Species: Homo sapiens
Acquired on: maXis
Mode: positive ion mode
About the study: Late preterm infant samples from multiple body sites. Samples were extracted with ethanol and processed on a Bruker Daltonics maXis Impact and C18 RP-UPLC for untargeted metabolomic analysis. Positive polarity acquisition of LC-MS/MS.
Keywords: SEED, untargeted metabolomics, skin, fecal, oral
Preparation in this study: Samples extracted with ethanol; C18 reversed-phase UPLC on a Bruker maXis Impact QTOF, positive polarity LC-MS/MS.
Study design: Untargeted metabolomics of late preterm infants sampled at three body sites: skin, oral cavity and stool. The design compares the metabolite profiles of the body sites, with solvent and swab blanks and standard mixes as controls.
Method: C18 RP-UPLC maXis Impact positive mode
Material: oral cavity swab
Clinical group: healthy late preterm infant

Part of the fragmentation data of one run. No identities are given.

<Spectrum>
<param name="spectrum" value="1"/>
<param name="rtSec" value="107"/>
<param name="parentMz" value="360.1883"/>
<mz>163.079 105.036 181.055 164.081 106.040 215.028 149.065 165.090 95.050 200.134</mz>
<intensity>100 82 16 9 5 4 3 3 2 2</intensity>
</Spectrum>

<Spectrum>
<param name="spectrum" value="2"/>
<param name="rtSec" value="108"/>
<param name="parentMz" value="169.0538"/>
<mz>111.011 141.058 126.034 68.999 124.017 81.036 84.963 109.031 96.022 154.030 112.014 98.039 169.053 142.065</mz>
<intensity>100 33 28 14 6 4 4 3 3 3 3 3 2 2</intensity>
</Spectrum>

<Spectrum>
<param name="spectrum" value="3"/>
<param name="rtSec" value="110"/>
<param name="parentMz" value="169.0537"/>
<mz>111.011 126.034 141.058 69.000 124.019 142.062 98.038 81.036 112.014 97.032 127.038 84.963 111.048</mz>
<intensity>100 27 23 12 4 3 3 3 3 2 2 2 2</intensity>
</Spectrum>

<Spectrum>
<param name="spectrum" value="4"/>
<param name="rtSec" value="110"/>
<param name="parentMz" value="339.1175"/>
<mz>337.113 105.036 163.080 141.058 169.053 149.064 181.055 217.045</mz>
<intensity>100 61 45 11 10 9 7 5</intensity>
</Spectrum>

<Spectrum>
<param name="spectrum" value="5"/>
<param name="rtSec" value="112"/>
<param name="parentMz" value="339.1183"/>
<mz>337.112 105.036 163.079 169.054 215.025 141.062 339.119 259.058 149.065 197.019</mz>
<intensity>100 47 31 14 11 6 5 5 4 4</intensity>
</Spectrum>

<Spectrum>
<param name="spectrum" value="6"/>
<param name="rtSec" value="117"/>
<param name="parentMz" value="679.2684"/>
<mz>365.146 337.112 366.148 338.117 367.155</mz>
<intensity>100 48 20 12 3</intensity>
</Spectrum>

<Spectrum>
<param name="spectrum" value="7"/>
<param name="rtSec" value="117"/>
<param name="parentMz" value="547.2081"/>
<mz>337.113 338.117 233.086 339.119 235.055 234.088</mz>
<intensity>100 20 15 3 3 2</intensity>
</Spectrum>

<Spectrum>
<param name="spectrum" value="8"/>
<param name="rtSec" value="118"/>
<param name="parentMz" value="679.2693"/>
<mz>365.146 337.113 366.150 338.117 367.152</mz>
<intensity>100 55 21 9 5</intensity>
</Spectrum>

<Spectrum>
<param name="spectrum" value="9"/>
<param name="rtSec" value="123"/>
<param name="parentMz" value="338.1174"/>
<mz>338.117 215.030 105.036 217.044 267.060 197.016</mz>
<intensity>100 54 38 29 21 18</intensity>
</Spectrum>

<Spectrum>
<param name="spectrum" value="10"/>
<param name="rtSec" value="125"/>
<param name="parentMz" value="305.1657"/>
<mz>305.166 137.063 122.039 138.067 213.099 153.074 105.035 189.033 151.080 149.062</mz>
<intensity>100 59 6 5 4 4 3 2 2 1</intensity>
</Spectrum>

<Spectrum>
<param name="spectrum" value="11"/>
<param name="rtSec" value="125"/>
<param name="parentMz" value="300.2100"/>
<mz>137.063 89.063 133.090 122.041 105.037 215.023 181.074 138.066 153.075 283.184</mz>
<intensity>100 25 18 13 9 7 7 6 6 5</intensity>
</Spectrum>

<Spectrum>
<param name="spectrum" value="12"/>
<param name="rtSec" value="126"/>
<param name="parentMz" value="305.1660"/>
<mz>305.166 137.064 138.067 122.041 215.032 105.035 123.048 181.071 213.095 153.078 151.080</mz>
<intensity>100 35 3 2 2 1 1 1 1 1 1</intensity>
</Spectrum>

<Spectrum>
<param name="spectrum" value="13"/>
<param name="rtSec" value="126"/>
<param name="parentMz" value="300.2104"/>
<mz>137.063 89.064 133.090 122.043 105.039 95.054 241.094 90.069</mz>
<intensity>100 38 20 11 9 7 6 5</intensity>
</Spectrum>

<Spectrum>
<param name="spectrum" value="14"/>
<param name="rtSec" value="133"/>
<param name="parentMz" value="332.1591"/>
<mz>149.064 105.037 150.068 106.040</mz>
<intensity>100 24 11 2</intensity>
</Spectrum>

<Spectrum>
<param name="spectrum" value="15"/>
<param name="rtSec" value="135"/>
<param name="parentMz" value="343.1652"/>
<mz>105.037 163.081 185.086 153.059 154.067 125.063 164.085 106.040 170.064 139.044 169.055 149.064 110.040</mz>
<intensity>100 93 69 47 20 13 9 6 5 4 3 3 3</intensity>
</Spectrum>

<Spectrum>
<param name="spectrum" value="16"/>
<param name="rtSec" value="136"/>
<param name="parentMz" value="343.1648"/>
<mz>105.037 163.080 185.087 153.060 154.067 125.064 164.083 170.062 139.044 106.040 149.068</mz>
<intensity>100 96 68 54 23 15 10 7 5 4 3</intensity>
</Spectrum>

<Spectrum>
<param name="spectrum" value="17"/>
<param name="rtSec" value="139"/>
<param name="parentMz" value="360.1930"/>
<mz>163.081 105.037 181.056 164.083 106.041 153.059 182.061 140.053 185.086 179.005 197.087</mz>
<intensity>100 85 32 12 5 4 3 3 3 2 2</intensity>
</Spectrum>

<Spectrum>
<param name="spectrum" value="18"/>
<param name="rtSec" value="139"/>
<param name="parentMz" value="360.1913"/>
<mz>163.081 105.037 181.056 164.084 153.058 106.040 197.021 182.061 149.068 215.030 95.053 199.063 185.087 259.057</mz>
<intensity>100 78 53 10 7 6 4 4 3 3 3 3 3 2</intensity>
</Spectrum>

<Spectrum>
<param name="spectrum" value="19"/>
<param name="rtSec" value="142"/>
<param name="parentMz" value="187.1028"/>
<mz>123.085 95.090 125.064 139.044 79.058 81.072 127.045 105.074 95.054 95.017 111.047 110.040 153.059 154.071 96.091 105.050 107.054 67.057 155.040 123.053 124.088 77.042 97.072 80.060 109.034 81.036 113.062</mz>
<intensity>100 84 44 38 36 27 26 25 21 18 18 17 10 10 9 9 8 8 7 7 7 7 6 6 5 5 5</intensity>
</Spectrum>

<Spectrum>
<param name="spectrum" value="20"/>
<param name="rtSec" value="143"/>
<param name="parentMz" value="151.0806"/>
<mz>105.039 95.053 77.042 106.043 149.066 123.084 79.059 81.074 91.058 95.031 95.090 105.076 96.056 72.941</mz>
<intensity>100 33 32 12 12 9 6 5 4 4 4 4 4 4</intensity>
</Spectrum>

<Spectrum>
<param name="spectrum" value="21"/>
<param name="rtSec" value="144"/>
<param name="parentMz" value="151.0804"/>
<mz>105.039 95.053 77.042 149.064 106.047 78.045 123.083 105.074 91.059 95.089</mz>
<intensity>100 37 26 11 11 5 4 4 3 3</intensity>
</Spectrum>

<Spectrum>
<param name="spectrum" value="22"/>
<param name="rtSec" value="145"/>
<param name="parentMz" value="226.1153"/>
<mz>112.043 105.037 149.066 226.115 215.030 106.040 178.125 95.052 136.081 122.067 109.057 181.052</mz>
<intensity>100 45 34 24 6 6 6 6 5 5 5 5</intensity>
</Spectrum>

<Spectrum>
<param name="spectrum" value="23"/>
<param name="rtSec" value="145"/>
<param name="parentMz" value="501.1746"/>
<mz>501.175 149.063 261.073 267.129 261.116 243.065 219.064 364.163 262.121 201.130 171.118 443.202 376.209</mz>
<intensity>100 15 12 12 10 8 7 7 6 6 6 6 5</intensity>
</Spectrum>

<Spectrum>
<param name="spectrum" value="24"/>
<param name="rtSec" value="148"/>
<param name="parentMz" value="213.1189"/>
<mz>105.038 149.066 167.076 95.053 107.052 77.041 123.049 150.069 106.043 135.084 168.079 121.069 91.059 79.056 163.082 104.113 103.054 120.062 84.964</mz>
<intensity>100 49 34 13 12 8 8 7 7 4 4 4 3 3 3 3 3 3 3</intensity>
</Spectrum>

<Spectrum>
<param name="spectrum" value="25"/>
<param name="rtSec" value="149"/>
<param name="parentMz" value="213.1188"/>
<mz>105.038 149.064 167.075 95.053 106.040 107.054 77.044 135.084 123.047 79.059 91.059 105.073 137.065 78.051 122.043 149.032 96.059 151.043 119.054 117.075 97.081 150.075 151.068 84.960 109.078 211.151 103.060</mz>
<intensity>100 31 23 14 9 8 8 5 5 5 4 4 4 4 3 3 3 3 3 3 2 2 2 2 2 2 2</intensity>
</Spectrum>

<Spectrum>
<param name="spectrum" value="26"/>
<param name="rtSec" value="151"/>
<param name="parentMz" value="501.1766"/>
<mz>501.176 185.087 153.060 317.094 403.105 186.091 259.073 268.080 170.063 237.035 445.117 219.025 154.064 313.070 177.015 369.131 251.135 211.064 351.119 351.076 301.064 206.062 125.064 471.126 115.045 97.032 184.078 209.087</mz>
<intensity>100 19 5 4 3 3 2 2 2 2 2 2 2 2 2 2 1 1 1 1 1 1 1 1 1 1 1 1</intensity>
</Spectrum>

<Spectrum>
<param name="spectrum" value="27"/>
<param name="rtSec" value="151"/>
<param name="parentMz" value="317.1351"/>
<mz>149.066 105.038 194.065 197.088 182.064 178.069 167.077 209.088 150.068 183.070 152.053 195.070 263.103 179.041 166.068 181.094 235.105 153.060 106.040 170.063 221.088 139.081 185.089 192.084 191.079 219.109 205.057 220.080</mz>
<intensity>100 39 30 25 24 13 12 10 9 5 5 5 5 5 5 4 4 4 4 4 3 3 3 3 3 3 2 2</intensity>
</Spectrum>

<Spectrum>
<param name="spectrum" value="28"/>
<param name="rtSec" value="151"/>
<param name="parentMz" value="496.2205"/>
<mz>185.088 153.061 186.091 197.088 209.089 251.136 170.064 227.101 194.065 259.075 281.110 154.067 133.054 115.043 268.081 167.076 403.105 263.102 125.065 97.032 267.131 251.100 219.027 237.037</mz>
<intensity>100 21 10 7 7 6 6 5 5 5 5 5 4 4 4 3 3 3 3 2 2 2 2 2</intensity>
</Spectrum>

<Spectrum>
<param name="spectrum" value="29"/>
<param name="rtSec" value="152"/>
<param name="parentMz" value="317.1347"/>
<mz>149.065 105.038 182.064 194.065 197.088 150.069 167.076 178.070 209.089 152.052 183.070 166.069 179.040 195.070 205.058 181.092 170.065 263.100 220.080 185.088 235.105 106.041 153.060 221.089 192.084 227.101 139.081 151.078</mz>
<intensity>100 41 23 23 19 11 11 10 7 5 5 4 4 4 4 3 3 3 3 3 3 3 2 2 2 2 2 2</intensity>
</Spectrum>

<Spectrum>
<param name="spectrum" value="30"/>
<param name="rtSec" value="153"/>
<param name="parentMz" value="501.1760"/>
<mz>501.176 185.088 317.093 153.061 186.091 259.073 403.105 268.080 301.068 154.068 187.096 237.034 177.016 283.160 97.033 170.064 98.978 471.132 209.087 197.089 207.026 404.105 223.067 313.069 385.097 315.101 445.117 261.125</mz>
<intensity>100 14 3 3 3 3 2 2 2 2 2 2 2 2 1 1 1 1 1 1 1 1 1 1 1 1 1 1</intensity>
</Spectrum>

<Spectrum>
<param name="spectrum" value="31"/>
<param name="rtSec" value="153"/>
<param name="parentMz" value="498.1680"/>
<mz>185.088 153.060 197.088 227.100 186.090 209.089 170.064 194.065 154.067 283.161 133.056 115.043 263.100 87.048 167.077 317.097 125.065 251.136 210.094 268.080 182.066 219.025 251.101 97.031 178.068 259.076</mz>
<intensity>100 19 10 9 9 9 7 6 6 4 4 4 3 3 3 3 3 3 2 2 2 2 2 2 2 2</intensity>
</Spectrum>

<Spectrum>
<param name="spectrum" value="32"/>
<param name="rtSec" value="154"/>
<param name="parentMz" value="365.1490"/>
<mz>365.148 363.177 347.181 215.028 105.038 185.089 243.109</mz>
<intensity>100 45 29 11 7 6 5</intensity>
</Spectrum>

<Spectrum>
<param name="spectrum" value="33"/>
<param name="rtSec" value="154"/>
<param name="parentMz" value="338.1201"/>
<mz>338.121 105.037 215.031 110.073 163.083 180.079 86.101</mz>
<intensity>100 57 24 23 23 19 13</intensity>
</Spectrum>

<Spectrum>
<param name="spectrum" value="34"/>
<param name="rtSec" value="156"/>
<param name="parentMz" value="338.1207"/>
<mz>338.119 105.037 197.023 215.028 86.100 151.044</mz>
<intensity>100 54 46 37 31 28</intensity>
</Spectrum>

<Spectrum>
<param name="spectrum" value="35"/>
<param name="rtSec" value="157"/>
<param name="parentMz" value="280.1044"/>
<mz>124.092 204.052 108.049 156.018 92.053 213.122 186.040 122.076 125.095 205.054 110.064 157.020 93.058 95.064 109.052 125.077 123.083 214.125 206.048 280.104 120.061 158.014 107.065</mz>
<intensity>100 66 58 52 34 20 14 8 8 6 6 4 4 4 4 4 3 3 3 3 3 2 2</intensity>
</Spectrum>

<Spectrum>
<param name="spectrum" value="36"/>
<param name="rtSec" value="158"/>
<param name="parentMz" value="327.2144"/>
<mz>89.063 133.091 325.175 307.167 309.194 177.120 239.147 261.072 215.031 243.062 231.063 259.036 217.087 308.165 90.067 183.084 241.045 107.053 166.057</mz>
<intensity>100 49 47 15 11 11 10 10 9 9 8 6 6 6 5 5 5 5 5</intensity>
</Spectrum>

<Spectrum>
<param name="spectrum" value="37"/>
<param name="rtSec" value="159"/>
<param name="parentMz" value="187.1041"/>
<mz>95.090 123.085 81.074 105.075 79.059 93.074 105.049 67.059 124.088 96.093 95.053 91.059 109.067 133.070 80.060 77.042 81.040 103.058 87.049 125.067 151.083 97.067</mz>
<intensity>100 84 41 39 31 11 9 9 9 8 6 5 4 4 4 4 3 3 2 2 2 2</intensity>
</Spectrum>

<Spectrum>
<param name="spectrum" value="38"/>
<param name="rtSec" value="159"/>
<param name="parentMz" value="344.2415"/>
<mz>105.038 163.082 164.086 89.064 133.092 106.041 123.086 215.033 177.119 95.053 243.061 77.043 239.062</mz>
<intensity>100 96 15 10 8 8 3 3 3 2 2 2 2</intensity>
</Spectrum>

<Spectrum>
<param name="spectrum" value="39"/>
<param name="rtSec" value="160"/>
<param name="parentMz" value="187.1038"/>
<mz>95.090 123.086 81.074 79.058 105.074 105.050 93.073 67.058 95.053 103.058 96.094 91.058 124.087 77.040 125.065 151.082</mz>
<intensity>100 72 47 33 19 14 11 10 9 5 5 4 4 3 3 3</intensity>
</Spectrum>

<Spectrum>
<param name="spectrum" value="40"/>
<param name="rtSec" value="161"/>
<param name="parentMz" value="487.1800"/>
<mz>301.084 209.087 302.087 261.077 299.156 243.063 233.087 285.092 210.090 241.149 303.082 149.064 281.144 105.037 279.137 317.139 269.136 199.072 226.032 203.068 485.224 371.098 217.083</mz>
<intensity>100 51 12 10 7 6 6 5 5 5 5 4 4 4 3 3 3 3 3 3 3 3 3</intensity>
</Spectrum>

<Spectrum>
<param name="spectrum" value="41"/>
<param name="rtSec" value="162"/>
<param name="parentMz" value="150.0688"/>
<mz>105.039 95.052 77.041 106.042 96.057 99.007</mz>
<intensity>100 32 28 13 3 2</intensity>
</Spectrum>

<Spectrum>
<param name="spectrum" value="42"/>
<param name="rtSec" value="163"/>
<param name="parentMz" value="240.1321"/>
<mz>126.060 105.038 240.133 163.081 233.077 128.039 111.037 95.053 109.070 123.086 119.090 135.085 105.076 165.096 127.065 149.096 192.145 215.067 205.091 238.153</mz>
<intensity>100 65 16 13 11 11 8 7 7 7 6 6 6 6 6 5 5 5 5 5</intensity>
</Spectrum>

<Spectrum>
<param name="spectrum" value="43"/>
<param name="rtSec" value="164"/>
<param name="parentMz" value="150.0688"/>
<mz>105.039 95.053 77.042 106.044 96.056 78.048</mz>
<intensity>100 34 27 11 3 3</intensity>
</Spectrum>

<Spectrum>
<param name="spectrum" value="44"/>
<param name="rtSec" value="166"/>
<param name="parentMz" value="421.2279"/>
<mz>173.136 150.064 201.131 86.100 221.103 174.138 128.111 175.096 173.105 104.057 180.996 133.038 127.090 202.135 233.088 87.059 153.001 105.038</mz>
<intensity>100 28 28 16 14 7 3 3 3 3 3 3 3 3 2 2 2 2</intensity>
</Spectrum>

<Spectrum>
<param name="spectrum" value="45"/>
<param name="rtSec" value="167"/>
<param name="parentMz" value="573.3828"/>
<mz>248.134 199.189 227.185 147.083 86.100 347.206 130.056 201.132 326.257 200.192 228.188 231.107 249.137 230.122 329.196 427.309 173.135 365.151 337.118 573.384 170.052 148.086 213.096 314.219 213.168 258.119 261.119 72.085</mz>
<intensity>100 86 83 67 24 17 16 14 13 12 12 11 10 10 9 9 8 7 7 7 6 5 3 3 3 3 3 3</intensity>
</Spectrum>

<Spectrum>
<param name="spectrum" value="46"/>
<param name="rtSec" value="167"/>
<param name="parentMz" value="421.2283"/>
<mz>173.136 150.066 201.132 86.101 180.997 221.105 174.140 127.095 133.036 147.051 87.059 181.056 233.082 105.039 175.095 153.060 119.055 151.073 162.071 249.122 204.056 272.179 289.112 110.075</mz>
<intensity>100 36 26 22 17 13 11 8 8 7 7 7 6 6 6 6 5 5 4 4 4 4 4 4</intensity>
</Spectrum>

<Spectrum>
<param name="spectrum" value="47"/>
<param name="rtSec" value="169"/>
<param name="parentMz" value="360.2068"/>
<mz>163.082 105.038 247.121 70.070 181.058 164.086 205.099 106.041 86.099 248.125 149.068 197.023 183.159 139.044 150.061 217.093 215.067 233.080</mz>
<intensity>100 80 56 12 9 8 8 7 6 6 5 3 3 3 3 2 2 2</intensity>
</Spectrum>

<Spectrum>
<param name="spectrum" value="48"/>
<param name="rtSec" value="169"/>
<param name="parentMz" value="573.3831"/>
<mz>365.150 337.117 248.134 199.188 227.183 181.057 261.119 147.082 283.164 326.257 366.154 182.060 130.055 347.207 86.101 338.122 149.065 233.085 281.147 173.134 249.133 299.127 201.134 231.104 573.380 337.067 284.169 230.123</mz>
<intensity>100 84 50 48 47 43 43 41 27 19 18 17 16 14 12 12 11 10 10 8 8 8 7 7 7 7 7 7</intensity>
</Spectrum>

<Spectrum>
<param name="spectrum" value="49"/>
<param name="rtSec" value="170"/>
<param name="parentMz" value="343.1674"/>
<mz>105.038 163.082 164.084 181.058 106.042 233.081 341.213 137.067 120.087 95.053 182.060 307.210 215.032 215.068 171.072</mz>
<intensity>100 91 11 10 8 4 3 3 3 3 3 3 3 3 2</intensity>
</Spectrum>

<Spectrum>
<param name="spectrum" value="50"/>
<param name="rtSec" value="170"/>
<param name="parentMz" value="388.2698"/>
<mz>89.064 133.092 177.121 371.242 90.067 87.049 134.094 221.149 107.074 386.180 178.122 215.029 372.249 167.078 200.139</mz>
<intensity>100 85 29 9 5 5 5 4 3 3 3 2 2 2 2</intensity>
</Spectrum>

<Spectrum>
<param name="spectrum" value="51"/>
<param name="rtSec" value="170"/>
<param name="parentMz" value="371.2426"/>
<mz>89.064 133.092 369.205 177.118 149.067 99.049 285.077 105.036 267.182 107.076 191.033 307.172 233.083 205.045 163.083 167.074 369.170 145.106 267.065 209.056</mz>
<intensity>100 40 17 11 10 8 8 7 6 5 5 5 5 5 5 5 5 5 5 4</intensity>
</Spectrum>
